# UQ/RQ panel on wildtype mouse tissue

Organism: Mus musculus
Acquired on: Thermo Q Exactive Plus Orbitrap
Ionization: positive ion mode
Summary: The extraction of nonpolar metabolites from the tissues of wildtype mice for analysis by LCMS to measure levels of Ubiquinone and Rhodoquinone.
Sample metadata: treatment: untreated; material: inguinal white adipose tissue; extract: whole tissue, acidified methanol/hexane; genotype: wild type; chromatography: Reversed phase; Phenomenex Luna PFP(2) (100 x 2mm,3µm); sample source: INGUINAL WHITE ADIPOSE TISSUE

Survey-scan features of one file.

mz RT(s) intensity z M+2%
615.6 512 4.8e4 - -
603.5 513 7.4e4 - -
915.7 513 6.4e4 - -
612.6 513 5.8e4 - -
620.4 513 5.5e4 - -
612.6 514 5.8e4 1 -
603.5 514 6.0e4 - -
685.4 514 5.2e4 - -
915.7 514 5.3e4 - -
612.6 516 5.7e4 - -
603.5 516 6.0e4 - -
615.6 517 5.1e4 - -
612.6 519 5.8e4 - -
915.7 520 7.0e4 - -
603.5 520 6.8e4 - -
685.4 520 6.3e4 - -
603.5 521 5.1e4 - -
615.6 521 5.0e4 - -
612.6 522 6.1e4 - -
615.6 522 5.6e4 - -
612.6 522 5.3e4 1 -
915.7 523 5.6e4 - -
915.7 524 6.0e4 - -
685.5 524 5.5e4 - -
612.6 524 5.5e4 1 -
915.7 525 7.0e4 - -
603.5 526 6.6e4 - -
612.6 526 6.0e4 - -
612.6 529 6.3e4 1 18
615.6 531 5.5e4 1 -
612.6 532 6.6e4 - -
612.6 533 4.8e4 - -
603.5 533 6.4e4 - -
680.5 534 4.7e4 - -
612.6 535 5.8e4 1 -
603.5 536 6.2e4 - -
615.6 536 5.5e4 - -
663.5 537 8.8e4 - -
603.5 538 5.8e4 - -
612.6 538 5.3e4 - -
915.7 540 6.6e4 - -
603.5 540 6.7e4 1 -
615.6 541 5.7e4 - -
612.6 541 6.5e4 - -
603.5 542 5.7e4 - -
603.5 542 5.6e4 - -
915.7 542 5.7e4 - -
612.6 543 5.7e4 - -
680.5 544 5.4e4 - -
612.6 545 5.4e4 1 -
603.5 545 4.9e4 - -
663.5 547 1.2e5 - -
869.7 547 1.0e5 - -
685.4 547 6.3e4 - -
915.7 547 6.3e4 - -
612.6 547 5.9e4 - -
615.6 547 5.5e4 - -
612.6 548 6.2e4 - -
615.6 549 4.9e4 - -
612.6 551 5.0e4 1 20
915.7 552 6.8e4 - -
603.5 553 6.7e4 1 -
612.6 553 6.0e4 - -
603.5 555 5.4e4 - -
615.6 555 5.6e4 - -
612.6 555 5.0e4 - -
612.6 556 5.4e4 - -
685.4 556 6.3e4 - -
612.6 556 5.4e4 - -
603.5 557 6.8e4 - -
615.6 558 5.1e4 - -
612.6 560 5.8e4 1 -
615.6 560 4.9e4 - -
615.6 563 5.4e4 - -
612.6 564 4.9e4 1 -
612.6 566 5.0e4 - -
615.6 567 5.4e4 - -
612.6 567 4.8e4 - -
612.6 568 6.8e4 - -
915.7 568 6.2e4 - -
612.6 569 4.8e4 - -
915.7 570 5.5e4 - -
612.6 572 5.5e4 1 21
915.7 572 6.0e4 - -
603.5 574 5.6e4 - -
603.5 575 5.1e4 - -
612.6 576 5.5e4 - -
612.6 576 4.8e4 - -
915.7 577 5.4e4 - -
615.6 578 5.1e4 - -
612.6 579 6.0e4 1 -
915.7 579 5.9e4 - -
615.6 579 5.5e4 - -
603.5 580 6.5e4 1 -
612.6 581 5.5e4 - -
615.6 581 6.2e4 1 -
909.7 583 5.3e4 - -
632.8 583 5.3e4 1 28
603.5 585 5.3e4 - -
790.6 587 5.2e4 - -
